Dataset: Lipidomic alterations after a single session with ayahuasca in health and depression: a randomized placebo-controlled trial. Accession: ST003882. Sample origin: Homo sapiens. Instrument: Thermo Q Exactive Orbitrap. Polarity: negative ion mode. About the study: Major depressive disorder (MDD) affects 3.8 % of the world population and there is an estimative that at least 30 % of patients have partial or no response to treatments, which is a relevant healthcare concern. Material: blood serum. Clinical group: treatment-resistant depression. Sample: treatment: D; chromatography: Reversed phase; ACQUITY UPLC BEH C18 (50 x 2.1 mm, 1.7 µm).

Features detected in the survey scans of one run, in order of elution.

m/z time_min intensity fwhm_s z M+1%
134.8652 3.68 1.5e5 21 - -
358.9511 3.68 8.4e4 7 - -
354.9254 3.68 7.3e4 6 - -
209.0043 3.68 6.5e4 15 - -
229.0444 3.68 6.0e4 26 - -
469.8853 3.69 2.9e5 112 - -
290.9060 3.69 9.7e4 70 - -
171.0663 3.69 7.0e4 57 - -
240.9454 3.69 6.7e4 40 - -
213.0768 3.69 5.8e4 21 - -
229.1443 3.71 7.1e4 27 - -
197.1183 3.71 5.9e4 16 - -
345.1554 3.71 5.7e4 7 - -
366.8859 3.72 3.4e5 166 - -
217.0876 3.72 1.5e5 21 - -
249.1496 3.72 7.3e4 13 - -
314.8732 3.72 6.7e4 18 - -
113.0245 3.72 6.7e4 37 - -
251.1484 3.72 6.5e4 8 - -
235.9209 3.72 6.4e4 29 - -
191.1076 3.72 5.7e4 5 - -
520.8430 3.72 5.6e4 7 - -
336.8937 3.73 1.5e5 62 - -
257.1030 3.73 7.7e4 29 - -
211.0977 3.73 6.7e4 5 - -
149.0094 3.73 6.5e4 19 - -
327.1451 3.73 5.7e4 7 - -
243.1601 3.74 8.5e4 4 - -
127.0765 3.74 8.2e4 10 - -
169.0169 3.74 7.7e4 21 - -
410.1623 3.74 7.2e4 6 - -
141.0262 3.74 7.2e4 9 - -
327.2540 3.74 6.0e4 13 - -
415.2335 3.75 7.0e4 18 - -
131.0615 3.75 6.5e4 9 - -
290.1692 3.75 6.4e4 12 - -
335.8962 3.75 6.1e4 14 - -
141.0113 3.77 2.3e5 15 - -
118.0411 3.77 1.0e5 23 - -
285.2072 3.78 6.3e4 10 - -
491.2463 3.78 6.3e4 6 - -
283.1914 3.78 6.2e4 4 - -
238.9956 3.78 6.0e4 14 - -
201.0159 3.79 8.8e4 47 - -
116.0798 3.79 8.0e4 31 - -
153.0921 3.79 6.4e4 30 - -
477.9859 3.79 5.8e4 6 - -
216.9837 3.80 7.3e4 13 - -
165.0193 3.80 6.8e4 31 - -
253.1444 3.80 6.7e4 68 - -
357.9746 3.80 6.3e4 5 - -
114.9363 3.80 5.7e4 4 - -
129.0193 3.82 9.3e4 29 - -
223.7982 3.83 8.3e4 61 - -
212.9285 3.83 6.6e4 35 - -
294.9426 3.83 6.2e4 23 - -
139.0070 3.83 5.8e4 15 - -
217.0135 3.84 2.9e5 27 - -
141.0124 3.84 1.5e5 5 - -
216.9886 3.84 1.4e5 30 - -
213.1135 3.84 7.5e4 24 - -
136.0166 3.84 7.1e4 13 - -
286.9509 3.84 6.9e4 15 - -
229.1079 3.84 6.5e4 24 - -
226.1450 3.84 6.4e4 10 - -
294.1790 3.84 6.0e4 7 - -
348.8755 3.85 2.1e5 97 - -
141.0611 3.85 1.2e5 13 - -
189.9796 3.85 9.5e4 11 - -
172.1060 3.85 7.1e4 25 - -
182.9887 3.85 5.8e4 9 - -
216.9199 3.87 1.2e5 5 - -
435.8608 3.87 1.2e5 5 - -
332.8837 3.87 8.7e4 48 - -
396.1461 3.87 7.6e4 8 - -
231.0873 3.87 7.6e4 18 - -
141.0116 3.88 2.3e5 17 - -
215.1652 3.88 1.0e5 13 - -
141.0629 3.88 8.3e4 20 - -
494.8280 3.89 7.0e4 44 - -
259.1551 3.89 6.3e4 7 - -
186.1136 3.90 9.0e4 24 - -
254.9067 3.90 7.9e4 14 - -
445.2440 3.90 7.4e4 9 - -
442.8665 3.91 1.7e5 83 - -
123.0564 3.91 6.5e4 12 - -
375.1662 3.91 5.8e4 22 - -
258.9163 3.93 5.8e4 18 - -
433.9551 3.94 1.3e5 66 - -
146.9599 3.95 1.3e5 27 - -
282.9712 3.95 1.2e5 70 - -
376.8914 3.95 1.0e5 22 - -
194.9400 3.95 8.5e4 22 - -
136.8630 3.95 7.8e4 26 - -
127.9965 3.95 7.7e4 20 - -
259.1188 3.95 6.6e4 32 - -
396.8762 3.95 6.3e4 18 - -
471.8826 3.95 6.1e4 20 - -
353.9288 3.95 6.0e4 11 - -
248.0800 3.96 9.4e4 38 - -
512.8384 3.96 9.0e4 35 - -
303.1451 3.96 7.8e4 20 - -
274.8796 3.96 7.0e4 32 - -
301.1656 3.96 7.0e4 13 - -
216.9186 3.98 1.3e5 13 - -
140.9723 3.98 1.2e5 27 - -
125.9000 3.98 9.9e4 14 - -
255.1238 3.98 7.2e4 30 - -
298.1563 3.98 5.8e4 9 - -
330.9018 3.98 5.6e4 28 - -
217.1080 3.99 8.4e4 8 - -
172.9656 3.99 7.3e4 39 - -
101.0243 3.99 5.9e4 9 - -
249.1497 4.00 7.5e4 46 - -
345.1554 4.00 6.1e4 10 - -
314.8730 4.00 6.0e4 7 - -
206.9804 4.00 5.9e4 7 - -
116.9285 4.00 5.9e4 7 - -
127.8972 4.00 5.8e4 4 - -
217.0171 4.01 1.4e5 10 - -
178.9632 4.01 1.1e5 28 - -
141.0244 4.01 1.1e5 35 - -
141.0111 4.03 2.3e5 13 - -
122.0248 4.03 7.3e4 28 - -
387.2025 4.03 7.3e4 47 - -
301.1293 4.03 7.2e4 40 - -
442.9059 4.03 6.1e4 9 - -
361.1869 4.03 5.9e4 21 - -
275.0263 4.04 1.1e5 57 - -
188.0105 4.04 6.8e4 10 - -
327.2539 4.04 6.6e4 7 - -
349.8752 4.04 6.6e4 7 - -
114.9363 4.04 6.0e4 6 - -
412.8738 4.06 1.3e5 55 - -
356.9771 4.06 8.7e4 67 - -
225.1496 4.06 6.4e4 10 - -
282.2524 4.06 5.7e4 3 - -
548.2605 4.07 6.6e4 4 - -
209.0043 4.09 7.8e4 18 - -
305.1604 4.09 6.2e4 8 - -
290.1688 4.10 6.5e4 6 - -
416.9749 4.10 6.3e4 7 - -
415.2335 4.11 6.6e4 13 - -
283.1916 4.11 6.2e4 25 - -
169.1234 4.11 6.1e4 5 - -
350.8502 4.11 5.9e4 14 - -
136.0165 4.11 5.7e4 16 - -
274.9625 4.11 5.6e4 10 - -
376.9437 4.12 8.3e4 44 - -
357.9745 4.12 7.1e4 11 - -
183.0047 4.12 6.6e4 7 - -
223.0284 4.12 6.2e4 8 - -
378.0584 4.12 6.1e4 9 - -
169.0506 4.12 5.7e4 10 - -
257.2396 4.14 7.4e4 9 - -
254.9067 4.14 7.1e4 49 - -
213.1135 4.14 6.6e4 15 - -
217.0139 4.15 2.5e5 12 - -
125.9001 4.15 1.2e5 10 - -
156.9515 4.15 8.5e4 44 - -
173.0454 4.15 7.3e4 8 - -
127.9966 4.15 6.3e4 22 - -
300.9121 4.15 5.8e4 21 - -
259.1551 4.16 5.8e4 10 - -
141.0625 4.17 1.2e5 5 - -
142.0121 4.17 1.0e5 120 - -
142.9097 4.17 9.0e4 67 - -
274.8797 4.17 7.0e4 7 - -
157.9941 4.17 6.4e4 35 - -
216.9169 4.18 1.3e5 44 - -
131.0614 4.18 8.5e4 24 - -
123.0564 4.18 6.4e4 13 - -
319.0339 4.18 6.1e4 10 - -
358.9518 4.18 6.0e4 5 - -
215.1652 4.18 6.0e4 13 - -
163.0764 4.18 5.9e4 4 - -
149.0095 4.20 5.6e4 16 - -
240.9454 4.21 6.5e4 18 - -
331.1762 4.22 6.7e4 24 - -
534.8203 4.22 6.7e4 7 - -
396.1460 4.25 8.9e4 24 - -
550.8398 4.25 6.1e4 15 - -
146.9602 4.26 1.4e5 30 - -
293.9456 4.26 8.3e4 13 - -
225.1495 4.26 6.3e4 14 - -
457.9981 4.27 6.5e4 34 - -
334.9927 4.28 6.9e4 16 - -
283.1551 4.28 6.7e4 7 - -
294.1794 4.28 6.6e4 7 - -
188.9718 4.28 5.9e4 24 - -
191.1076 4.28 5.7e4 9 - -
572.8048 4.30 9.7e4 49 - -
155.1077 4.30 9.3e4 128 - -
225.1133 4.30 7.1e4 38 - -
301.1656 4.30 6.9e4 30 - -
520.2416 4.30 6.2e4 12 - -
280.2363 4.31 8.9e4 24 - -
654.8081 4.31 6.1e4 16 - -
389.0764 4.31 5.9e4 3 - -
319.0337 4.32 8.0e4 19 - -
314.8733 4.32 7.5e4 16 - -
194.9399 4.32 7.3e4 38 - -
243.1601 4.33 8.8e4 76 - -
147.9701 4.33 6.4e4 7 - -
127.8973 4.33 5.9e4 11 - -
146.9606 4.35 1.4e5 22 - -
343.1760 4.35 7.0e4 20 - -
221.8002 4.35 6.8e4 10 - -
396.8767 4.35 5.9e4 9 - -
141.0125 4.36 1.8e5 7 - -
186.1136 4.36 9.8e4 95 - -
367.8859 4.36 7.8e4 9 - -
377.2362 4.36 7.2e4 7 - -
255.1239 4.36 6.1e4 13 - -
169.1234 4.36 5.8e4 5 - -
169.9359 4.36 5.7e4 12 - -
222.9764 4.37 7.6e4 10 - -
257.2397 4.37 6.7e4 9 - -
444.8632 4.37 5.8e4 16 - -
389.1815 4.38 7.9e4 30 - -
371.1704 4.38 7.0e4 27 - -
259.1553 4.38 6.6e4 4 - -
116.9286 4.38 6.3e4 9 - -
290.1691 4.38 5.9e4 5 - -
285.2073 4.40 7.6e4 35 - -
131.0614 4.40 6.7e4 11 - -
303.1451 4.40 6.4e4 13 - -
141.0245 4.41 1.1e5 16 - -
146.9602 4.42 1.3e5 11 - -
331.1761 4.42 8.3e4 16 - -
167.0714 4.42 6.9e4 17 - -
245.1029 4.42 6.9e4 10 - -
172.9501 4.42 6.6e4 5 - -
445.2437 4.42 6.4e4 44 - -
131.0350 4.42 6.4e4 17 - -
341.1964 4.42 5.9e4 18 - -
141.0612 4.44 1.3e5 23 - -
217.0904 4.44 1.0e5 20 - -
261.1344 4.44 6.5e4 10 - -
193.0870 4.46 6.6e4 11 - -
146.9738 4.46 6.1e4 18 - -
141.0112 4.47 2.3e5 26 - -
375.2023 4.47 7.2e4 11 - -
253.1444 4.47 7.2e4 18 - -
293.9454 4.47 6.0e4 8 - -
182.9886 4.47 6.0e4 4 - -
130.9922 4.48 1.5e5 249 - -
217.0181 4.49 1.2e5 5 - -
217.0870 4.49 1.2e5 54 - -
406.9360 4.49 6.7e4 28 - -
494.8281 4.49 6.2e4 10 - -
274.8795 4.49 6.0e4 13 - -
141.0225 4.51 2.8e5 105 - -
122.0248 4.51 8.3e4 15 - -
301.0777 4.51 6.2e4 25 - -
186.1579 4.51 6.2e4 5 - -
396.8764 4.51 6.0e4 8 - -
235.9208 4.51 5.9e4 10 - -
334.9929 4.51 5.6e4 12 - -
624.2359 4.52 8.3e4 12 - -
227.0924 4.53 8.4e4 11 - -
219.9991 4.53 8.0e4 20 - -
471.2816 4.53 7.4e4 9 - -
149.0094 4.53 6.4e4 10 - -
300.0809 4.54 1.0e5 26 - -
283.1552 4.54 6.8e4 10 - -
343.0370 4.54 6.7e4 21 - -
169.1234 4.54 6.4e4 24 - -
358.9512 4.55 7.6e4 21 - -
197.1184 4.55 6.5e4 4 - -
216.9887 4.57 1.2e5 27 - -
428.9149 4.57 6.1e4 6 - -
316.9248 4.58 8.7e4 78 - -
410.1622 4.58 7.7e4 52 - -
136.8630 4.58 7.6e4 33 - -
178.1238 4.58 6.7e4 7 - -
111.0200 4.58 6.0e4 23 - -
375.2935 4.58 5.9e4 4 - -
216.9944 4.59 2.4e5 32 - -
209.0043 4.59 7.2e4 29 - -
465.2732 4.59 6.8e4 6 - -
478.9343 4.59 6.3e4 4 - -
165.0191 4.59 6.0e4 9 - -
146.9599 4.60 1.4e5 19 - -
216.9201 4.60 1.0e5 21 - -
141.0629 4.60 9.4e4 10 - -
298.1565 4.60 7.8e4 22 - -
431.8355 4.60 7.1e4 9 - -
257.1760 4.60 6.1e4 11 - -
361.1866 4.60 5.6e4 4 - -
225.1133 4.62 6.3e4 17 - -
116.9285 4.62 5.9e4 3 - -
240.9454 4.64 6.7e4 21 - -
216.9848 4.64 6.1e4 5 - -
345.1555 4.65 1.0e5 30 - -
169.0170 4.65 7.5e4 37 - -
415.1974 4.65 5.6e4 8 - -
125.9001 4.67 9.8e4 33 - -
173.0454 4.67 8.0e4 24 - -
131.0614 4.67 7.3e4 37 - -
259.1551 4.67 7.1e4 14 - -
301.1656 4.67 6.8e4 32 - -
294.1792 4.67 6.2e4 13 - -
213.1136 4.67 6.2e4 17 - -
157.0356 4.67 6.1e4 15 - -
217.0139 4.68 2.7e5 15 - -
217.0120 4.68 2.0e5 13 - -
431.2285 4.68 7.1e4 69 - -
139.0765 4.68 6.7e4 13 - -
183.0047 4.69 8.2e4 36 - -
298.2467 4.69 7.4e4 30 - -
188.0105 4.69 5.9e4 6 - -
227.1290 4.70 1.1e5 83 - -
127.9966 4.70 7.4e4 6 - -
283.1552 4.70 7.2e4 17 - -
314.8733 4.70 6.8e4 25 - -
457.9982 4.70 6.6e4 11 - -
231.0873 4.70 5.9e4 11 - -
301.1294 4.72 7.0e4 16 - -
544.2867 4.72 6.9e4 17 - -
249.1496 4.72 6.8e4 24 - -
149.0095 4.72 6.5e4 10 - -
116.9286 4.72 6.1e4 5 - -
413.2204 4.72 6.1e4 21 - -
496.3132 4.72 6.0e4 9 - -
123.0564 4.73 7.3e4 27 - -
139.0231 4.73 6.1e4 9 - -
418.9674 4.73 6.1e4 15 - -
494.3411 4.74 7.3e4 9 - -
257.1030 4.74 7.2e4 46 - -
142.9098 4.74 7.2e4 14 - -
229.1079 4.74 6.5e4 22 - -
358.9462 4.74 6.3e4 7 - -
231.9433 4.74 5.9e4 18 - -
332.8838 4.75 8.6e4 14 - -
259.1188 4.75 6.8e4 29 - -
187.1340 4.75 6.7e4 20 - -
508.8124 4.75 6.6e4 11 - -
136.0166 4.75 6.0e4 16 - -
251.1482 4.76 7.8e4 59 - -
376.8913 4.76 7.6e4 15 - -
156.9515 4.76 6.8e4 27 - -
319.0337 4.76 6.7e4 8 - -
405.2131 4.76 5.7e4 7 - -
478.9337 4.76 5.6e4 6 - -
624.2361 4.78 6.9e4 10 - -
572.8049 4.78 6.1e4 11 - -
313.1653 4.79 9.6e4 58 - -
343.1761 4.79 8.6e4 23 - -
144.0279 4.79 5.6e4 4 - -
141.0111 4.80 2.5e5 20 - -
300.0808 4.80 9.9e4 88 - -
286.9508 4.80 6.6e4 10 - -
330.9018 4.80 5.7e4 7 - -
550.8400 4.81 6.1e4 4 - -
327.1447 4.81 5.6e4 7 - -
389.0764 4.83 6.9e4 32 - -
165.0192 4.84 5.9e4 7 - -
512.8383 4.85 9.0e4 8 - -
157.9942 4.85 8.2e4 15 - -
172.1061 4.85 7.8e4 69 - -
483.2633 4.85 5.7e4 4 - -
313.2386 4.85 5.7e4 10 - -
141.0112 4.86 2.7e5 14 - -
216.9189 4.86 1.2e5 15 - -
227.0922 4.86 7.1e4 5 - -
222.9765 4.86 5.9e4 4 - -
229.1443 4.88 9.4e4 79 - -
161.0455 4.88 7.1e4 15 - -
153.0920 4.88 6.8e4 15 - -
331.1764 4.88 6.0e4 18 - -
111.0200 4.89 8.6e4 13 - -
285.2074 4.89 8.2e4 14 - -
253.1445 4.89 6.8e4 9 - -
391.3157 4.89 6.4e4 18 - -
167.9280 4.89 6.1e4 7 - -
291.0076 4.89 5.7e4 5 - -
217.0896 4.90 1.3e5 16 - -
194.9281 4.90 8.8e4 10 - -
407.2649 4.90 8.0e4 28 - -
169.0170 4.90 6.9e4 31 - -
206.9805 4.90 6.4e4 31 - -
534.8202 4.90 5.9e4 10 - -
276.9314 4.91 1.2e5 16 - -
257.2396 4.91 8.7e4 37 - -
213.0771 4.91 6.7e4 17 - -
271.1915 4.92 6.7e4 7 - -
139.0231 4.92 6.4e4 10 - -
343.0368 4.92 6.3e4 13 - -
419.2286 4.94 5.9e4 10 - -
141.0081 4.95 1.0e5 16 - -
223.0280 4.95 6.5e4 15 - -
146.9741 4.95 5.7e4 22 - -
141.0223 4.96 2.6e5 53 - -
396.9827 4.96 1.1e5 86 - -
259.1188 4.96 8.7e4 4 - -
305.1605 4.96 5.6e4 10 - -
146.9720 4.97 1.6e5 256 - -
116.0799 4.97 9.3e4 27 - -
183.0047 4.97 7.0e4 38 - -
